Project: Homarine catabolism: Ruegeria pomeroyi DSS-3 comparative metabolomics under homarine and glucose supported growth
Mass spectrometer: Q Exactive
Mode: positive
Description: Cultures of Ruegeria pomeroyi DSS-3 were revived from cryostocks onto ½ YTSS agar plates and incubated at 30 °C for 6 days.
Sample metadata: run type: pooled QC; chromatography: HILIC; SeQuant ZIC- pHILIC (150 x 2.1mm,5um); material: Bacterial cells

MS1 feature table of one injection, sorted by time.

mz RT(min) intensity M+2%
377.0560 10.92 4.9e4 -
140.0374 10.92 3.1e4 -
329.2799 10.92 2.0e4 -
62.9825 10.94 5.6e4 -
102.0343 10.94 3.0e4 -
72.0451 10.94 2.2e4 -
272.1428 10.94 1.8e4 -
137.1074 10.94 1.7e4 -
162.0088 10.95 3.8e4 -
173.1288 10.95 2.8e4 -
132.0769 10.95 2.1e4 -
119.0689 10.97 5.2e4 -
123.0406 10.97 5.1e4 -
97.0402 10.97 4.9e4 -
343.2954 10.97 4.3e4 -
84.0580 10.97 3.7e4 -
88.0512 10.97 3.5e4 -
106.0530 10.97 3.2e4 -
213.0224 10.97 3.1e4 -
168.1210 10.97 2.8e4 -
134.1003 10.98 1.0e5 -
91.0589 10.98 4.6e4 -
137.0378 10.98 3.7e4 -
201.1963 10.98 3.6e4 -
152.1009 11.00 4.7e4 -
367.0942 11.00 4.3e4 -
114.0665 11.00 3.9e4 -
212.0740 11.00 3.1e4 -
144.1384 11.00 2.7e4 -
359.0913 11.01 8.1e4 -
180.1211 11.01 4.2e4 -
267.0766 11.01 4.0e4 -
402.1278 11.01 2.8e4 -
92.0712 11.01 2.5e4 -
130.4350 11.01 2.4e4 -
112.0397 11.03 8.5e4 -
247.0358 11.03 7.5e4 -
85.0766 11.03 4.3e4 -
536.1654 11.03 3.3e4 -
85.0290 11.04 7.0e4 -
131.0817 11.04 5.7e4 -
170.0555 11.04 4.3e4 -
113.0462 11.04 2.7e4 -
131.0473 11.06 1.7e5 -
205.1296 11.06 1.2e5 -
146.6142 11.06 8.8e4 -
147.5408 11.06 8.2e4 -
164.1010 11.06 7.1e4 -
331.0924 11.06 6.0e4 -
226.8540 11.06 4.7e4 -
193.0585 11.06 4.6e4 -
129.6658 11.06 4.2e4 -
60.0674 11.06 3.2e4 -
207.0144 11.07 8.2e4 -
543.0884 11.07 6.4e4 -
521.1068 11.07 6.1e4 -
95.0133 11.07 4.0e4 -
82.0532 11.07 3.5e4 -
172.0735 11.07 3.3e4 -
133.0610 11.09 8.2e4 -
229.1992 11.09 5.8e4 -
155.1543 11.09 4.5e4 -
115.1233 11.09 3.6e4 -
67.0424 11.09 3.2e4 -
113.1077 11.09 3.2e4 -
376.0408 11.11 4.7e4 -
220.1333 11.11 4.6e4 -
294.2064 11.11 4.4e4 -
155.0427 11.11 4.0e4 -
123.8148 11.11 3.5e4 -
73.0767 11.12 5.8e4 -
252.1443 11.12 5.5e4 -
161.1286 11.12 4.0e4 -
426.0476 11.12 4.0e4 -
117.0662 11.12 3.7e4 -
198.1490 11.12 3.5e4 -
136.9710 11.12 2.6e4 -
509.0104 11.14 6.2e4 -
141.0470 11.14 6.0e4 -
242.2227 11.14 4.3e4 -
89.0715 11.14 3.9e4 -
164.0670 11.15 6.8e4 -
182.1308 11.15 5.3e4 -
170.1176 11.15 5.0e4 -
332.5619 11.15 3.8e4 -
119.0717 11.15 3.6e4 -
93.0453 11.15 2.7e4 -
245.0958 11.15 2.4e4 -
112.0761 11.15 2.3e4 -
167.1546 11.15 2.1e4 -
453.0150 11.17 1.6e5 -
352.0585 11.17 7.3e4 -
397.0196 11.17 6.2e4 -
91.0548 11.17 4.1e4 -
115.0950 11.17 3.5e4 -
492.3238 11.17 3.2e4 -
95.0860 11.17 3.1e4 -
173.0922 11.18 1.2e5 -
261.1210 11.18 6.5e4 -
474.9972 11.18 4.2e4 -
